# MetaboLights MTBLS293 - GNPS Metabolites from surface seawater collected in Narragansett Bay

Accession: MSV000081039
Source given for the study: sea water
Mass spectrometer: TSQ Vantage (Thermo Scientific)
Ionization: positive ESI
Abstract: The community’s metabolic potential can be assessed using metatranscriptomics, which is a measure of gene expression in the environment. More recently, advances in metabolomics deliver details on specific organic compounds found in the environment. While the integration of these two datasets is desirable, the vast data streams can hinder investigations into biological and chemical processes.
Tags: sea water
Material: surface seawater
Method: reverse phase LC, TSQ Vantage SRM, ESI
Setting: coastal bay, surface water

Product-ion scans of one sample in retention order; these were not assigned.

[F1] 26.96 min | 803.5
mass/charge | Height
803.6 | 999
393.2 | 452
784.8 | 316
745.6 | 284
756.7 | 284
743.6 | 282
785.5 | 211
573.7 | 121
677.0 | 121
742.3 | 116
730.0 | 113
520.4 | 110
354.5 | 108
683.4 | 106
734.5 | 104
412.4 | 104
667.4 | 95
481.4 | 95

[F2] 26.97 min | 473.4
mass/charge | Height
431.3 | 999
413.3 | 966
473.5 | 371
295.2 | 228
430.5 | 111
455.3 | 97
392.2 | 88
456.2 | 63
135.1 | 58
453.2 | 38
427.6 | 32
414.8 | 31

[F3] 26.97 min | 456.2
mass/charge | Height
411.2 | 999
412.2 | 490
456.4 | 341
438.4 | 118
389.3 | 108
439.3 | 73
397.4 | 65
388.8 | 63
336.9 | 49
414.8 | 47
387.3 | 38
335.2 | 34
385.4 | 34
416.1 | 32
321.5 | 30

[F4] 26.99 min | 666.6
mass/charge | Height
607.3 | 999
649.2 | 437
607.8 | 350
650.3 | 302
608.4 | 250
639.2 | 200
640.2 | 192
541.1 | 157
385.1 | 152
556.3 | 145
547.4 | 140
505.5 | 136
507.2 | 135
257.3 | 119
659.1 | 107
378.9 | 94
591.2 | 94
376.1 | 92

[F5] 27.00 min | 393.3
mass/charge | Height
393.1 | 999
281.1 | 257
375.2 | 158
226.1 | 146
325.0 | 51
191.1 | 45
270.2 | 42
285.2 | 39
301.3 | 36
261.1 | 36
149.0 | 32
288.2 | 30
332.3 | 29
168.1 | 27
365.3 | 21
335.2 | 21
376.2 | 20
255.1 | 19

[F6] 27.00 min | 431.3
mass/charge | Height
413.2 | 999
431.4 | 274
362.9 | 248
226.9 | 92
350.3 | 64
294.7 | 56
389.2 | 50
414.3 | 41
223.1 | 36
371.3 | 31
373.3 | 31

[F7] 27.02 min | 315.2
mass/charge | Height
241.1 | 999
185.0 | 179
259.0 | 155

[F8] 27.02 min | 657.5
mass/charge | Height
319.3 | 999
657.4 | 617
375.3 | 601
589.4 | 258
639.4 | 195
521.1 | 174
415.1 | 139
587.2 | 115
389.3 | 114
588.5 | 112
640.1 | 104
518.5 | 97
479.2 | 95
601.8 | 94
321.2 | 93
612.6 | 86
611.1 | 77
289.2 | 71

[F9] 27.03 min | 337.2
mass/charge | Height
337.1 | 999
255.1 | 473
267.1 | 401
296.2 | 400
319.1 | 399
281.4 | 362
309.2 | 318
320.6 | 316
285.4 | 259
292.4 | 259
323.3 | 257
203.1 | 237
207.2 | 232
254.1 | 230
287.2 | 227
253.4 | 227
307.3 | 223
149.0 | 213

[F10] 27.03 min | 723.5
mass/charge | Height
663.5 | 999
723.4 | 529
603.4 | 198
543.2 | 59
655.4 | 55
641.3 | 54
507.9 | 47
376.6 | 41
706.5 | 34

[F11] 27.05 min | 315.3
mass/charge | Height
242.1 | 999
241.2 | 294
186.0 | 133
260.0 | 133
185.0 | 93
259.1 | 41

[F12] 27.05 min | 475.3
mass/charge | Height
475.3 | 999
457.2 | 118
432.1 | 35
414.3 | 34
394.3 | 27
458.2 | 27
433.2 | 18
415.2 | 17
407.1 | 16
431.2 | 14
296.0 | 12
259.9 | 10
311.2 | 6
292.1 | 5

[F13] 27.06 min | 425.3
mass/charge | Height
425.3 | 999
407.1 | 280
357.3 | 93
318.9 | 73
367.5 | 55
382.1 | 53
368.2 | 51
369.1 | 47
384.0 | 47
397.7 | 47
247.2 | 45
381.3 | 44
363.1 | 43
321.3 | 43
256.9 | 42
131.0 | 39
383.0 | 38
364.6 | 38

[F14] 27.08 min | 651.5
mass/charge | Height
337.2 | 999
591.2 | 421
633.2 | 332
582.5 | 311
515.5 | 310
531.3 | 272
651.2 | 247
470.9 | 211
514.7 | 150
546.3 | 147
605.5 | 144
446.9 | 115
528.4 | 112
501.5 | 109
490.3 | 107
593.4 | 99
479.2 | 97
414.0 | 97

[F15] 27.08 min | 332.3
mass/charge | Height
315.1 | 999
332.2 | 861
314.1 | 147
290.2 | 133
289.2 | 77
250.2 | 54
200.1 | 44
167.0 | 41
221.3 | 41
274.9 | 39
254.9 | 33
276.3 | 32

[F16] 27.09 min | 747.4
mass/charge | Height
337.3 | 999
687.6 | 338
747.5 | 271
729.1 | 244
575.4 | 210
669.6 | 194
425.4 | 178
591.6 | 175
433.3 | 169
719.2 | 167
679.1 | 160
665.1 | 158
619.2 | 157
567.4 | 142
729.8 | 140
445.2 | 132
490.4 | 132
719.8 | 124

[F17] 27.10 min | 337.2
mass/charge | Height
256.2 | 999
320.2 | 91
228.2 | 61
303.3 | 59
296.2 | 54
337.1 | 52
321.3 | 43
297.1 | 42
319.5 | 41
323.2 | 37
214.0 | 37
281.0 | 35
279.4 | 35
242.2 | 33
282.1 | 33

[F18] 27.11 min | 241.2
mass/charge | Height
185.0 | 999
241.1 | 206
223.2 | 49
167.1 | 31

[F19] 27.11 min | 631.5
mass/charge | Height
631.4 | 999
319.2 | 672
375.4 | 430
571.2 | 384
253.1 | 262
613.5 | 193
511.4 | 105
587.6 | 82
485.6 | 79
595.4 | 76
419.5 | 72
587.1 | 71
495.4 | 62
339.2 | 55
395.4 | 51
343.7 | 49
519.7 | 46
469.3 | 44

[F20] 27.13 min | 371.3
mass/charge | Height
259.0 | 999
128.9 | 672
147.0 | 671
240.9 | 319
371.3 | 260
329.0 | 172
111.0 | 123
353.1 | 106
302.9 | 96
328.0 | 63
354.3 | 61
303.5 | 54
290.2 | 39
330.3 | 39
311.4 | 37
355.3 | 37
133.1 | 36
169.1 | 34

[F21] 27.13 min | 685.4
mass/charge | Height
667.2 | 999
602.5 | 555
678.5 | 552
685.4 | 401
639.0 | 335
641.4 | 292
654.0 | 291
558.3 | 284
552.5 | 251
649.5 | 241
447.2 | 239
548.9 | 221
667.8 | 219
347.3 | 190
577.5 | 187
502.5 | 179
395.1 | 177
415.8 | 153

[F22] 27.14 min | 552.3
mass/charge | Height
552.4 | 999
534.4 | 955
491.1 | 822
493.1 | 530
535.3 | 433
470.5 | 321
446.6 | 303
507.2 | 296
383.3 | 270
465.4 | 243
393.3 | 241
457.3 | 230
411.4 | 202
510.4 | 196
525.2 | 192
432.2 | 182
506.6 | 173
259.1 | 168

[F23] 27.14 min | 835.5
mass/charge | Height
609.4 | 999
775.4 | 551
835.3 | 348
698.6 | 143
709.0 | 106
715.5 | 103
647.6 | 99
625.2 | 91
766.8 | 86
399.4 | 85
790.3 | 80
798.9 | 79
713.4 | 77
551.2 | 75
776.2 | 75
565.4 | 63
547.6 | 62
714.6 | 58

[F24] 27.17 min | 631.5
mass/charge | Height
631.4 | 999
319.3 | 958
614.5 | 645
375.2 | 588
320.3 | 179
586.9 | 161
237.0 | 154
574.6 | 151
481.1 | 145
376.3 | 142
495.0 | 137
318.7 | 135
505.8 | 129
395.4 | 118
515.9 | 115
496.2 | 104
547.2 | 98
253.1 | 98

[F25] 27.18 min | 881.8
mass/charge | Height
881.7 | 999
821.3 | 193
761.5 | 53
701.8 | 45
726.4 | 40
812.6 | 39
663.6 | 35
835.3 | 32
335.3 | 30
653.8 | 25
795.6 | 25
760.5 | 23
581.6 | 22
806.6 | 19
813.2 | 18
514.8 | 17
862.7 | 15
673.4 | 15

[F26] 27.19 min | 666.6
mass/charge | Height
607.3 | 999
648.4 | 386
649.4 | 326
530.8 | 181
344.2 | 159
620.2 | 153
547.3 | 147
436.7 | 143
256.1 | 135
369.1 | 131
425.4 | 124
450.7 | 107
513.1 | 100
486.7 | 100
605.3 | 100
411.3 | 98
606.4 | 94
619.7 | 91

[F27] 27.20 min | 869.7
mass/charge | Height
869.6 | 999
809.4 | 167
757.2 | 29
423.3 | 24
851.5 | 22
647.2 | 21
553.6 | 21
332.1 | 20
733.8 | 18
459.3 | 17
569.8 | 16
616.6 | 16
732.3 | 16
629.6 | 15
743.7 | 15
835.6 | 14
584.9 | 13
511.4 | 13

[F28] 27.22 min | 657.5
mass/charge | Height
319.2 | 999
375.3 | 652
522.5 | 268
376.3 | 267
320.4 | 255
641.4 | 197
640.3 | 172
600.7 | 156
657.5 | 151
623.5 | 147
590.3 | 145
375.8 | 140
512.4 | 135
630.0 | 132
540.5 | 126
552.1 | 120
598.8 | 113
613.6 | 111

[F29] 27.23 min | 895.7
mass/charge | Height
895.5 | 999
835.4 | 175
775.4 | 38
714.8 | 30
597.6 | 29
662.1 | 19
641.4 | 17
621.9 | 17
593.3 | 14
575.4 | 14
819.6 | 14
857.1 | 13
689.5 | 12
673.7 | 12
543.3 | 11
674.8 | 7
522.4 | 7

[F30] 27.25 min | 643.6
mass/charge | Height
643.5 | 999
615.3 | 511
625.5 | 470
537.6 | 418
575.7 | 312
574.7 | 282
415.8 | 278
580.3 | 261
587.4 | 258
309.1 | 225
507.0 | 221
597.3 | 218
622.7 | 213
406.4 | 187
360.3 | 184
439.5 | 184
576.5 | 181
558.4 | 179

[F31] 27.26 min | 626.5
mass/charge | Height
374.2 | 999
391.9 | 955
373.1 | 832
608.3 | 805
490.8 | 667
489.8 | 469
567.4 | 419
626.6 | 395
415.3 | 393
391.1 | 358
422.8 | 350
540.2 | 336
383.3 | 328
558.9 | 315
598.2 | 252
609.0 | 248
497.2 | 220
583.3 | 214

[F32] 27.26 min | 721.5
mass/charge | Height
661.4 | 999
721.4 | 299
601.5 | 151
561.6 | 62
600.4 | 54
652.3 | 51
676.8 | 47
575.5 | 42
665.6 | 41
465.6 | 40
497.1 | 39
603.6 | 38
662.2 | 38
564.3 | 37
587.2 | 35
585.0 | 35
591.7 | 32

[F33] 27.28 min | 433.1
mass/charge | Height
414.3 | 999
415.2 | 738
391.3 | 415
433.4 | 385
392.3 | 359
408.7 | 264
390.5 | 197
365.0 | 168
137.0 | 123
229.0 | 107
373.3 | 100
364.4 | 97
375.3 | 90
419.2 | 83
409.4 | 78
361.4 | 75
406.1 | 70
277.4 | 69

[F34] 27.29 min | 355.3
mass/charge | Height
314.2 | 999
313.2 | 849
332.1 | 416
331.1 | 284
355.3 | 200
337.2 | 109
296.2 | 76
295.2 | 74
218.9 | 61
310.3 | 44
338.3 | 35

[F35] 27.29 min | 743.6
mass/charge | Height
683.5 | 999
725.4 | 936
699.6 | 279
476.1 | 249
675.9 | 227
700.4 | 218
705.0 | 215
414.4 | 204
333.1 | 199
617.2 | 198
459.3 | 195
531.5 | 189
565.6 | 169
698.5 | 161
606.9 | 160
636.4 | 160
711.4 | 158
580.9 | 157

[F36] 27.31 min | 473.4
mass/charge | Height
413.3 | 999
431.3 | 917
473.4 | 393
295.1 | 168
455.2 | 83
430.5 | 51
392.4 | 49
239.1 | 34
456.2 | 33
429.2 | 31

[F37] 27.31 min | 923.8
mass/charge | Height
923.6 | 999
863.5 | 247
639.5 | 111
640.6 | 95
803.5 | 82
684.5 | 39
905.1 | 23
887.3 | 23
787.5 | 22
743.6 | 21
667.6 | 20
841.7 | 16
719.8 | 16
721.7 | 15
535.8 | 14
650.8 | 13
638.6 | 13
311.0 | 11

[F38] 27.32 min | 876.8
mass/charge | Height
876.9 | 999
817.4 | 736
577.6 | 678
603.4 | 492
578.7 | 391
859.3 | 331
604.4 | 249
815.7 | 207
809.1 | 176
757.7 | 141
699.3 | 132
705.6 | 122
605.3 | 118
528.9 | 112
775.7 | 102
860.3 | 101
734.7 | 99
547.4 | 84

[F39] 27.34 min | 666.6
mass/charge | Height
607.3 | 999
608.2 | 256
531.5 | 238
562.5 | 147
505.2 | 147
594.3 | 117
649.3 | 116
547.4 | 113
650.0 | 109
548.2 | 107
499.0 | 104
611.0 | 93
530.8 | 92
599.6 | 78
522.8 | 76
648.6 | 72
624.5 | 69
494.7 | 67

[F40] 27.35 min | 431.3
mass/charge | Height
413.2 | 999
362.9 | 332
431.3 | 130
226.9 | 124
294.9 | 69
364.0 | 52
389.5 | 44
371.3 | 36
264.2 | 34
311.0 | 32
265.2 | 31
387.4 | 30

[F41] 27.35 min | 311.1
mass/charge | Height
142.9 | 999
311.2 | 520
242.9 | 243
228.1 | 193
293.1 | 145
149.0 | 124
229.0 | 103
269.9 | 86
135.0 | 80
268.4 | 57
294.0 | 54
283.1 | 52
295.1 | 38
261.2 | 37
191.1 | 35
282.5 | 34
240.2 | 33
108.9 | 33

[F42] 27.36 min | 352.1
mass/charge | Height
352.4 | 999
311.1 | 550
334.2 | 260
333.3 | 237
270.1 | 236
270.7 | 179
202.4 | 158
322.4 | 101
293.4 | 92
297.2 | 90
203.1 | 88
237.9 | 87
259.2 | 82
177.2 | 79
121.0 | 78
323.4 | 67
251.7 | 64
332.8 | 62

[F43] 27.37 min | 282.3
mass/charge | Height
247.2 | 999
265.2 | 941
282.2 | 169
149.1 | 100
135.1 | 89
163.1 | 86
177.1 | 72
191.1 | 61
198.2 | 45
137.0 | 43
226.1 | 40
170.0 | 40
212.3 | 39
151.0 | 39
128.0 | 39
97.0 | 37
109.0 | 35
264.2 | 35

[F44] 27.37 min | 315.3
mass/charge | Height
241.0 | 999
185.0 | 182
259.0 | 159
315.2 | 65
297.2 | 52

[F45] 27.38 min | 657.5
mass/charge | Height
319.2 | 999
657.4 | 726
375.2 | 419
627.1 | 300
593.8 | 181
521.2 | 169
517.5 | 153
611.4 | 151
598.9 | 142
387.2 | 141
600.3 | 139
589.9 | 134
630.5 | 129
520.6 | 128
639.6 | 113
535.1 | 102
607.7 | 100
537.2 | 99

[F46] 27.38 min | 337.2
mass/charge | Height
319.3 | 999
337.1 | 794
281.3 | 417
320.0 | 314
287.1 | 302
279.3 | 228
294.3 | 224
269.2 | 221
254.3 | 212
205.0 | 205
241.3 | 199
242.3 | 193
217.2 | 173
255.6 | 162
322.1 | 160
296.9 | 154
295.3 | 148
267.0 | 146

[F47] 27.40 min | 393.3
mass/charge | Height
393.2 | 999
281.1 | 398
150.9 | 61
375.1 | 51
375.6 | 47
356.9 | 42
349.4 | 42
226.3 | 41
271.5 | 37
359.2 | 35
323.4 | 34
332.8 | 33
347.4 | 33
169.3 | 29
376.5 | 26
297.1 | 26
310.5 | 23
225.4 | 22

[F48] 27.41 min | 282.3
mass/charge | Height
266.2 | 999
248.2 | 799
265.2 | 231
247.2 | 193
198.1 | 51
164.1 | 49
149.1 | 49
177.1 | 49
156.1 | 47
165.1 | 46
95.0 | 45
213.2 | 40
227.3 | 39
184.3 | 38
135.0 | 38
192.1 | 37
163.1 | 37
170.1 | 35

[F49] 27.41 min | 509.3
mass/charge | Height
491.2 | 999
197.0 | 864
509.5 | 442
492.3 | 278
253.1 | 257
313.2 | 233
440.8 | 203
449.1 | 188
419.3 | 178
464.1 | 167
381.3 | 142
349.3 | 134
335.5 | 129
331.7 | 122
475.5 | 117
474.3 | 113
463.5 | 112
466.3 | 111

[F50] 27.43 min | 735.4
mass/charge | Height
675.4 | 999
735.4 | 199
615.4 | 140
555.5 | 63
499.1 | 55
666.8 | 53
598.9 | 49
487.3 | 49
705.4 | 38
636.1 | 35
282.3 | 35
321.5 | 33
462.1 | 33
547.9 | 31
423.4 | 31
717.3 | 31

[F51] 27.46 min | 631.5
mass/charge | Height
319.2 | 999
631.4 | 718
375.2 | 478
613.3 | 387
587.5 | 143
571.4 | 117
253.3 | 110
589.7 | 85
506.5 | 84
588.6 | 81
573.6 | 75
475.3 | 67
406.4 | 59
485.5 | 59
585.1 | 58
491.4 | 58
394.6 | 58
431.1 | 57

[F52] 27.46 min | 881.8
mass/charge | Height
625.4 | 999
577.5 | 560
599.5 | 418
822.2 | 401
762.2 | 365
882.0 | 277
603.6 | 235
864.5 | 210
601.3 | 175
863.6 | 151
822.8 | 138
384.2 | 103
824.3 | 95
626.5 | 91
821.5 | 79
813.4 | 73
504.9 | 61
846.8 | 61

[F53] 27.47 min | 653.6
mass/charge | Height
653.5 | 999
593.3 | 278
383.2 | 121
533.2 | 116
517.0 | 100
635.4 | 97
591.0 | 88
594.6 | 87
609.1 | 81
585.2 | 76
525.2 | 75
585.9 | 67
617.3 | 65
584.5 | 64
593.8 | 58
333.3 | 57
480.8 | 55
549.3 | 54

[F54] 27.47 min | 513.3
mass/charge | Height
495.2 | 999
513.4 | 450
496.1 | 348
477.5 | 300
467.2 | 255
430.6 | 184
345.3 | 153
333.2 | 149
294.9 | 145
444.7 | 138
431.2 | 138
468.6 | 130
422.0 | 108
441.4 | 105
260.9 | 97
144.9 | 93
481.3 | 88
453.3 | 87

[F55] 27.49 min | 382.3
mass/charge | Height
300.2 | 999
382.3 | 217
173.1 | 164
159.1 | 161
255.2 | 41
117.0 | 33
131.0 | 32
364.2 | 30

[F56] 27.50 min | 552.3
mass/charge | Height
552.5 | 999
491.2 | 714
492.3 | 603
534.3 | 540
535.4 | 393
533.4 | 374
465.3 | 314
277.5 | 242
431.3 | 227
493.3 | 222
506.2 | 216
517.4 | 197
394.9 | 193
380.2 | 191
488.8 | 175
469.2 | 161
498.8 | 155
445.5 | 148

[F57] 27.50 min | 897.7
mass/charge | Height
641.5 | 999
613.4 | 439
615.5 | 334
319.1 | 162
613.9 | 146
321.1 | 122
514.5 | 111
616.5 | 105
530.8 | 104
829.3 | 94
642.1 | 89
703.0 | 81
740.7 | 77
640.8 | 76
883.3 | 75
880.5 | 70
852.5 | 67
635.4 | 67

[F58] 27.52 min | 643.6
mass/charge | Height
626.4 | 999
506.9 | 941
627.4 | 748
585.2 | 647
507.9 | 449
436.3 | 348
437.2 | 338
365.3 | 321
599.3 | 304
238.8 | 287
551.6 | 280
409.5 | 264
263.2 | 262
285.1 | 251
505.3 | 241
540.2 | 240
356.5 | 237
607.1 | 235

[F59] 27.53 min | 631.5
mass/charge | Height
319.1 | 999
320.2 | 301
631.5 | 291
375.3 | 239
376.4 | 100
564.2 | 87
614.3 | 84
602.6 | 70
489.3 | 62
555.1 | 56
573.6 | 53
454.2 | 50
374.8 | 49
563.6 | 44
311.2 | 44
412.7 | 44
494.9 | 43
401.5 | 42

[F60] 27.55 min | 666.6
mass/charge | Height
607.3 | 999
648.4 | 651
608.2 | 324
547.6 | 290
546.5 | 267
337.1 | 238
621.2 | 237
666.7 | 220
649.5 | 216
638.6 | 207
481.1 | 207
617.1 | 203
606.5 | 190
487.2 | 178
530.8 | 145
540.4 | 144
585.5 | 141
598.4 | 140

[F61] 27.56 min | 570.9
mass/charge | Height
316.9 | 999
553.5 | 96
552.3 | 69
529.7 | 33
392.5 | 30

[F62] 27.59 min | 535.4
mass/charge | Height
196.9 | 999
517.5 | 618
535.5 | 570
516.8 | 520
253.1 | 353
490.4 | 347
278.0 | 321
285.2 | 319
452.3 | 247
488.8 | 246
398.7 | 240
256.4 | 237
493.4 | 228
367.1 | 204
477.4 | 200
339.4 | 189
475.3 | 180
365.2 | 179

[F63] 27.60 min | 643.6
mass/charge | Height
643.7 | 999
625.2 | 830
626.4 | 427
506.8 | 295
481.9 | 271
422.0 | 250
561.1 | 227
599.4 | 217
247.9 | 208
608.5 | 201
596.9 | 194
476.8 | 186
533.5 | 182
308.6 | 174
513.3 | 160
521.2 | 157
583.4 | 151
532.2 | 141

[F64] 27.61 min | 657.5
mass/charge | Height
319.3 | 999
375.3 | 326
599.4 | 164
640.3 | 154
657.5 | 137
641.2 | 112
320.1 | 79
576.4 | 79
376.2 | 73
623.3 | 66
249.4 | 60
581.1 | 56
522.5 | 52
589.9 | 52
615.3 | 50
491.0 | 48
597.9 | 45
597.1 | 41

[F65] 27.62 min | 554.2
mass/charge | Height
535.2 | 999
493.4 | 892
395.3 | 634
536.4 | 621
370.8 | 525
508.4 | 509
391.3 | 437
354.9 | 375
428.4 | 297
511.3 | 267
554.5 | 226
537.1 | 225
483.2 | 212
365.0 | 211
294.3 | 210
485.2 | 192
526.3 | 189
413.3 | 183

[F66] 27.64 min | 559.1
mass/charge | Height
559.4 | 999
541.2 | 487
541.8 | 338
499.3 | 317
515.2 | 277
422.8 | 206
501.3 | 204
540.2 | 188
356.1 | 186
285.1 | 170
500.4 | 164
524.7 | 157
401.2 | 151
531.5 | 143
477.4 | 138
350.5 | 130
497.2 | 121
491.5 | 117

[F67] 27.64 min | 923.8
mass/charge | Height
641.5 | 999
639.6 | 633
864.4 | 313
319.2 | 224
603.3 | 110
863.5 | 97
804.6 | 90
625.6 | 82
640.2 | 65
894.8 | 64
627.9 | 62
321.3 | 58
652.8 | 57
651.4 | 57
855.9 | 56
698.5 | 54
550.2 | 52
563.8 | 51

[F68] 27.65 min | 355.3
mass/charge | Height
314.2 | 999
313.2 | 829
332.1 | 321
331.1 | 222
337.1 | 103
355.1 | 81
296.1 | 68
337.9 | 51
295.1 | 50
267.1 | 43
218.9 | 34

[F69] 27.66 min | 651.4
mass/charge | Height
491.4 | 999
395.2 | 905
477.3 | 812
591.4 | 722
633.3 | 409
651.5 | 401
514.6 | 341
539.3 | 243
505.6 | 227
463.5 | 193
378.9 | 152
446.8 | 147
394.3 | 131
582.6 | 128
490.8 | 124
484.6 | 111
475.3 | 106
632.4 | 103

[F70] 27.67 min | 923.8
mass/charge | Height
923.7 | 999
863.5 | 199
640.6 | 75
803.5 | 36
639.5 | 35
319.3 | 19
627.4 | 17
758.3 | 15
786.9 | 14
641.5 | 12
716.6 | 12
537.1 | 12
893.2 | 10
625.4 | 10
656.4 | 10
807.1 | 10
603.4 | 9
622.9 | 8

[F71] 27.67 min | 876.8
mass/charge | Height
817.3 | 999
577.6 | 471
876.8 | 467
603.4 | 305
561.3 | 186
860.0 | 158
831.6 | 152
859.4 | 144
833.6 | 134
604.6 | 131
822.0 | 116
735.6 | 105
757.6 | 101
368.0 | 86
817.8 | 81
819.4 | 78
386.7 | 77
861.0 | 76

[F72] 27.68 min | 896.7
mass/charge | Height
896.6 | 999
639.5 | 212
613.4 | 145
319.2 | 94
836.5 | 33
760.7 | 31
776.4 | 29
745.3 | 10
709.4 | 9
577.1 | 9
599.4 | 8
320.1 | 7
878.3 | 7

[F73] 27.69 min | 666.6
mass/charge | Height
607.4 | 999
608.4 | 694
650.4 | 548
649.5 | 467
547.3 | 243
599.7 | 211
620.9 | 193
553.5 | 175
599.1 | 173
549.5 | 171
555.7 | 157
587.2 | 146
401.0 | 144
530.6 | 143
532.0 | 141
622.6 | 140
427.3 | 134
527.3 | 132

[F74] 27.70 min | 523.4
mass/charge | Height
211.0 | 999
267.2 | 513
505.2 | 500
523.4 | 268
463.5 | 188
464.2 | 131
313.2 | 120
340.3 | 113
467.3 | 109
514.4 | 99
513.2 | 91
405.3 | 89
386.6 | 86
403.3 | 75
365.2 | 61
322.1 | 59
250.4 | 58
356.5 | 57
